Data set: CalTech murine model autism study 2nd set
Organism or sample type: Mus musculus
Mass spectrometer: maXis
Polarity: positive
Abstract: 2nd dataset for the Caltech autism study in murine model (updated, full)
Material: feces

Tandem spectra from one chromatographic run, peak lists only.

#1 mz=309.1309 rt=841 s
82.9455 5
90.9801 7
140.9058 7
162.9935 5
172.9882 5
184.8892 5
205.0782 6
209.0743 6
233.0842 9
239.9990 4
262.8785 3
266.9703 4
286.8900 6
307.0051 4
307.0975 6
307.1500 7
307.2134 7
309.1299 100

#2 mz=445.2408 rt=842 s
78.0331 8
107.9659 3
121.0495 5
135.0013 3
136.0740 5
216.9195 5
237.0462 6
284.8336 5
305.1046 5
309.1242 5
317.0193 7
341.1942 10
352.9157 7
397.2299 4
399.2307 14
400.2317 9
406.1900 10
426.3733 4
442.4308 4
443.2016 4
443.2968 23
445.2406 100

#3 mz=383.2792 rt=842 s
82.9448 5
135.0009 7
174.9754 7
185.0458 11
197.1757 13
229.0919 14
251.0857 8
279.1852 10
327.1129 9
327.2564 7
337.2235 9
340.9288 14
341.1878 8
381.2071 11
381.2625 16
383.2766 100

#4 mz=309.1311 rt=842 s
80.9474 9
82.9452 11
107.0876 3
116.9728 4
140.9135 9
140.9692 7
150.0619 6
170.0948 3
229.1971 9
242.8501 4
242.9292 5
268.2974 11
268.9927 5
270.2734 5
307.1434 8
307.1808 5
309.1275 100

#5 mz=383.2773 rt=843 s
99.0815 11
143.0914 12
168.0783 10
174.9352 8
191.1748 9
216.9195 20
272.2437 10
281.1649 7
286.1180 10
298.1013 7
301.1233 9
326.1369 9
327.1494 9
337.2045 11
338.3335 10
341.1883 8
379.2169 8
381.1964 7
383.2754 100

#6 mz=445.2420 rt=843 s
90.9783 5
97.1010 7
120.0883 5
140.9025 3
149.0945 4
167.0641 5
216.9227 16
287.0328 5
290.3055 6
307.2726 5
308.2713 5
339.6956 13
344.1922 6
380.1388 6
399.2300 9
401.2361 4
414.9519 4
442.2574 5
443.0937 5
443.1232 4
443.3364 24
445.2423 100

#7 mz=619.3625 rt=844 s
87.0507 7
177.0540 7
186.0946 8
221.1344 8
225.2214 6
241.1537 7
280.1295 7
287.9428 7
322.1484 10
332.1763 13
364.1841 7
416.1970 8
420.2509 8
482.3718 7
520.3805 7
539.3141 8
573.3729 7
615.5851 8
616.5914 14
616.6505 8
617.4094 40
619.3649 100

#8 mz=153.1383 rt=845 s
111.0684 6
153.1390 100

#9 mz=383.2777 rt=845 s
80.9497 8
186.0035 4
188.0761 8
190.9086 5
203.0993 9
203.1808 6
216.9204 8
217.0826 5
237.1692 8
286.0946 5
327.0942 7
338.3388 11
340.7722 6
342.0096 8
360.0805 6
381.2839 10
383.2760 100

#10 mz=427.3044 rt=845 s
80.9417 6
90.9795 5
101.0733 7
104.9930 4
161.0175 5
165.0902 4
177.0939 6
184.9774 5
187.1127 5
190.8974 5
190.9666 5
232.8359 4
258.8964 7
293.1380 4
364.7381 6
384.1436 5
386.9744 5
424.4493 9
425.1865 16
425.2959 6
425.4910 4
427.3066 100

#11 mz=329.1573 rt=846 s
90.9746 18
171.1110 7
190.9072 3
223.0665 5
232.8560 5
240.8702 8
258.9568 6
263.8871 10
270.8439 5
280.8886 9
281.8958 5
282.9122 11
283.1526 11
283.8955 6
285.8925 6
286.8977 7
327.1242 4
327.2179 11
327.2770 5
327.3771 6
329.1561 100

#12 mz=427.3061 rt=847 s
80.9468 11
90.9764 10
95.0873 8
121.0973 4
163.0376 5
165.0818 7
166.1002 8
172.8789 4
228.2320 7
231.2100 4
240.2719 5
310.1347 6
331.2682 4
353.2232 5
361.2325 5
369.1293 4
407.3228 4
424.4557 4
425.2947 7
425.3486 10
425.4508 6
427.3032 100

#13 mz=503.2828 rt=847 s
117.9579 3
132.9902 4
142.0748 4
216.9280 7
217.0310 5
231.9878 3
238.9065 4
269.0640 4
280.9171 5
342.2055 8
350.2697 4
412.2765 4
413.9546 4
438.9968 5
457.2778 10
471.3311 8
472.7357 4
477.2093 5
500.4912 4
501.3423 10
501.7733 4
503.2824 100

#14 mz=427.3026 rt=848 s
90.9807 4
95.0864 3
163.1080 5
188.9937 3
218.8456 3
301.1364 5
312.0468 14
329.7222 5
332.2731 6
357.1947 6
360.9783 2
370.9042 3
386.7592 7
424.4608 3
425.2242 7
425.2667 7
425.3119 6
427.3045 100

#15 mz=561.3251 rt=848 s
80.9487 6
202.1327 8
235.0021 8
282.2825 10
313.1980 6
330.6650 5
344.7067 6
400.7350 6
411.2646 5
443.3075 6
457.2824 6
460.3676 6
469.3221 5
495.3148 6
513.3756 5
515.3098 13
516.3275 10
517.0883 5
547.2300 6
559.3819 99
559.5193 60
561.3196 100

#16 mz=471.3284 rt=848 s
80.9491 5
82.9408 5
87.0458 7
107.9670 6
113.9950 4
153.0211 6
157.1029 7
186.0193 5
191.0109 5
193.0580 6
247.0618 5
279.9590 7
337.0226 8
382.7360 5
402.9018 5
405.9567 6
424.3415 5
433.3574 6
435.5212 5
450.9985 8
469.3352 13
471.3276 100

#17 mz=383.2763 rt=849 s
82.9457 6
87.0444 6
118.9742 7
160.9809 9
171.1095 5
190.9128 14
216.9278 5
276.8056 6
282.1403 7
335.0147 7
338.1172 5
340.9652 10
341.9974 6
348.9817 5
358.1725 7
364.3184 5
380.9889 6
381.3026 9
383.2764 100

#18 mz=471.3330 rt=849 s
80.9483 3
95.0843 3
149.1586 4
151.0004 3
156.0984 4
184.8814 4
188.0034 3
188.9724 3
238.8568 5
242.2757 3
284.8136 5
302.2224 3
315.2297 3
321.0591 3
370.2310 2
428.9720 3
433.0295 3
445.4820 4
451.8117 3
468.4036 4
468.4482 6
471.3272 100

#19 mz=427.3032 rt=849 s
82.9438 5
90.9754 8
101.0729 5
115.0288 6
116.9668 5
121.0974 4
140.9600 8
151.0715 5
165.0937 13
185.0965 6
213.1112 5
229.1615 4
293.1473 6
297.1404 5
371.0885 5
384.1931 6
402.2248 4
407.7468 7
411.3607 5
425.2140 13
425.2613 9
427.3019 100

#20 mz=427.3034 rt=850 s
80.9463 5
90.9770 5
95.0945 5
149.0974 6
160.0851 5
173.0159 6
191.1461 7
219.1372 5
228.1116 8
232.9938 5
238.8598 6
258.8785 5
259.1029 5
261.1402 5
268.9614 8
318.2799 5
328.1202 5
355.7719 5
425.2144 16
425.2976 14
425.3569 5
427.2996 100

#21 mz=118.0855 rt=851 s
101.0548 6
118.0869 100

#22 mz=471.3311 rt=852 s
82.9410 5
125.1290 8
135.9660 7
138.9067 6
184.9762 7
213.1162 6
216.9208 10
219.0237 8
244.1073 6
258.9850 6
282.8923 6
300.8986 5
309.2823 5
342.1051 6
363.2526 10
428.9786 4
450.7909 10
450.9687 5
467.9771 7
468.5439 9
469.3124 4
471.3285 100

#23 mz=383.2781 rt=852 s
87.0436 5
158.0909 6
174.9715 4
177.1097 5
190.9029 9
203.1255 13
216.9244 4
287.1982 7
313.9632 8
329.1524 5
341.2050 6
342.7666 5
355.6896 9
370.1272 3
381.0515 5
381.3107 9
381.3425 7
383.2785 100

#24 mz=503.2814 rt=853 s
117.9621 7
132.9840 4
162.9962 4
214.1148 4
251.0931 6
254.2450 6
258.9738 6
263.2568 8
277.0807 7
317.0923 6
334.9720 4
357.1914 8
415.2244 5
434.0439 9
457.2817 17
458.2697 7
465.0408 4
469.4674 5
485.2468 4
501.2377 4
501.3251 23
503.2841 100

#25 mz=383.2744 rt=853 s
80.9472 11
115.9670 11
144.9961 7
147.1199 6
187.0015 13
200.0021 14
237.1117 8
295.1932 11
322.3206 8
327.1387 7
338.2391 9
338.3446 10
341.1706 7
341.1995 22
341.9418 14
342.1590 5
381.1218 12
381.2509 9
381.3336 5
383.2800 100

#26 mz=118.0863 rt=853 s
101.0560 10
118.0844 100

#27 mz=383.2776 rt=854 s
87.0433 8
141.0642 6
167.0677 8
171.0214 6
175.1096 7
177.1631 7
184.8882 6
212.0158 5
216.9219 8
254.9856 4
283.1540 6
290.8229 3
336.8447 5
358.9819 3
365.2264 5
366.2960 5
369.2613 7
381.1456 5
381.2062 7
381.2571 6
381.2989 7
383.2748 100

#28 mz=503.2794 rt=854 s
80.9467 8
111.1182 8
204.9061 7
216.9066 6
224.8812 7
241.0108 8
247.0578 7
282.0525 7
283.1141 8
348.8276 6
393.7243 7
431.3460 6
438.8163 6
457.2794 15
457.9853 6
458.2760 8
459.2805 7
483.9657 8
501.2087 9
501.3273 20
501.3950 8
503.2821 100

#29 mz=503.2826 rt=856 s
80.9507 3
119.0020 4
204.1268 5
218.9201 3
226.9448 3
227.2209 3
241.0482 3
261.0718 3
369.2016 4
399.2246 7
419.9946 3
434.8269 3
457.2845 10
459.2661 3
460.2759 3
462.9878 3
500.2867 4
500.3294 6
500.4004 5
501.2910 7
501.3321 8
503.2806 100

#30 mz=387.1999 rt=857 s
82.9426 6
90.9393 5
185.0148 7
191.0031 4
216.9173 7
254.9764 5
283.8886 5
287.1249 5
289.2693 7
299.1527 3
320.8531 5
325.1796 5
338.8931 3
341.1893 25
342.0389 5
342.1936 5
342.7801 3
383.1158 4
385.1816 4
385.2137 12
385.2606 47
387.1976 100

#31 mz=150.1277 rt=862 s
82.9451 8
91.0546 6
135.1088 5
136.9732 4
150.1261 100

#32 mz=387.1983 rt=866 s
80.9492 17
170.0957 4
195.0333 3
200.1105 6
216.9223 14
218.9221 8
226.9491 8
304.9633 7
320.1262 5
323.9625 4
339.3171 3
340.7860 5
341.2016 8
342.7677 5
385.0082 5
385.1122 8
385.1771 5
385.2570 26
385.3108 9
385.3705 4
385.4572 4
387.1969 100

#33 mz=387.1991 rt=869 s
82.9432 8
90.9796 9
138.9788 10
145.0004 6
185.8882 11
191.0462 9
216.9207 17
257.1353 7
258.9338 8
261.2217 12
277.0703 7
299.1118 7
322.9936 8
341.1883 22
349.2762 7
362.8721 5
370.1912 10
385.1740 10
385.2535 83
387.1953 100

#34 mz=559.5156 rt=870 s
80.9454 2
87.0429 1
117.0925 1
131.0302 1
177.1193 2
223.0665 2
226.9532 1
261.2208 2
294.2780 7
297.8114 2
346.9851 2
352.8990 2
364.8894 2
399.2357 1
430.9241 1
516.9884 1
539.5098 2
556.3746 3
556.5569 2
557.4026 2
557.5082 2
559.5175 100

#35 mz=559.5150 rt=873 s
80.9481 4
126.0167 2
156.9867 2
172.9918 3
176.0680 2
184.8851 4
216.8944 2
218.9183 4
240.1008 3
327.8612 2
352.8976 2
354.9329 2
356.2727 2
362.9148 2
394.8618 2
447.3071 2
459.2784 2
510.8494 3
515.3210 6
556.3779 2
557.3527 3
559.5144 100

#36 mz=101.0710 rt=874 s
100.0151 4
100.0823 3
100.1110 3
101.0417 2
101.0716 100

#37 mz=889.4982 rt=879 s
194.9991 7
198.9789 11
200.9531 13
216.9246 8
226.9487 17
231.1269 5
242.9232 5
257.0827 5
321.1911 6
385.2728 35
386.2757 19
407.2503 13
487.2246 6
505.1648 5
505.2338 87
505.3705 5
506.2316 23
758.1235 6
824.4766 5
886.4991 5
887.5117 5
889.5023 100

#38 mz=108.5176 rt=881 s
89.0009 23
97.0168 40
97.0809 47
98.0155 99
106.0166 100
107.0164 35

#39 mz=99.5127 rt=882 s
74.9393 2
78.9987 8
79.9978 4
88.0051 43
89.0032 4
91.1032 4
93.0025 3
93.9655 4
96.0118 10
96.9880 3
97.0095 100
98.0086 5

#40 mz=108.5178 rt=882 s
77.9960 7
84.0011 4
84.9467 7
87.0047 31
88.0066 5
96.0078 34
96.9942 7
97.0098 40
98.0135 100
98.1281 5
100.0156 6
106.0115 27

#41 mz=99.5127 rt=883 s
79.0007 3
81.0537 3
87.0038 3
88.0039 34
89.0072 4
91.0120 3
93.0034 3
93.9968 3
96.0116 5
97.0106 100
97.0626 3
98.0075 24

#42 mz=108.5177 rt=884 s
77.9985 21
86.0048 9
87.0049 97
87.9495 12
88.0048 23
96.0094 100
97.0095 19
98.0131 74
99.0259 4
99.9476 9
101.0129 12
106.0137 46
107.0146 5

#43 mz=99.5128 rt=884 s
78.9982 4
79.9954 4
83.9959 3
87.0050 17
87.0357 4
88.0042 40
89.0024 3
90.9480 5
93.0000 3
96.0121 12
97.0098 100
98.0043 10

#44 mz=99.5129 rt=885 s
78.0025 5
86.9393 3
87.0042 60
87.9856 5
88.0041 16
88.0228 5
90.9489 6
96.0075 17
97.0093 100
98.0063 31

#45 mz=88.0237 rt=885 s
77.0008 100
85.0054 82
86.0098 92

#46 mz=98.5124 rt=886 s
82.0107 3
86.0073 7
87.0051 100
88.0049 27
88.0210 7
90.9323 3
90.9478 11
95.0106 5
96.0101 58
97.0101 50

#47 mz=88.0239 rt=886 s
74.9369 94
84.0048 100

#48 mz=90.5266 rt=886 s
79.0208 7
87.0046 100
87.9838 6
88.0038 25
88.0227 24
89.0029 14

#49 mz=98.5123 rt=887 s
74.9381 4
77.9993 13
87.0047 72
87.0958 3
87.1189 12
92.9482 6
95.0104 10
95.0326 8
96.0105 100
97.0084 28

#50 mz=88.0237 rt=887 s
84.0014 100
86.0054 68

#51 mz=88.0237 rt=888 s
77.5018 32
78.0004 39
86.0069 98
86.5076 100

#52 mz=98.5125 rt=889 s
78.0001 5
79.0206 3
82.9955 5
86.0076 3
86.9707 2
87.0048 74
88.0046 3
88.0225 3
89.0019 3
90.0150 5
94.9955 2
95.9831 4
96.0091 100
97.0105 5

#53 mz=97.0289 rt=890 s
87.0043 100
90.9418 3

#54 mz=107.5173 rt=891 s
86.0062 100
87.0047 41
88.9565 11
92.0191 16
95.0114 63
96.0102 57
97.0051 12
105.0175 14

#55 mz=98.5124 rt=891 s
78.0009 3
86.0088 5
87.0050 100
88.0067 4
88.9533 3
90.9482 7
95.0131 8
96.0100 74
97.0083 4

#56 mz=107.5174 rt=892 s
76.9998 13
77.9976 42
82.9955 20
86.0061 56
87.0040 50
93.0189 49
95.0110 73
95.9043 10
96.0095 100
96.9691 20
97.9665 13
98.0125 36
99.0145 15
104.0169 17
105.0158 48

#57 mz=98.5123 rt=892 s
77.9995 11
86.0079 3
87.0049 92
90.9460 7
95.0116 7
96.0099 100
97.0117 7

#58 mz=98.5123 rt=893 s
77.9987 6
86.0056 5
87.0046 87
88.0219 3
90.9464 5
95.0122 8
96.0096 100

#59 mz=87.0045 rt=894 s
77.0033 12
77.9960 9
87.0059 100

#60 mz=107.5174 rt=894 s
77.0008 10
85.8929 8
86.0073 100
87.0047 52
88.9504 8
95.0098 64
96.0116 31
97.0023 9
98.0141 18
98.0735 15
104.0182 9
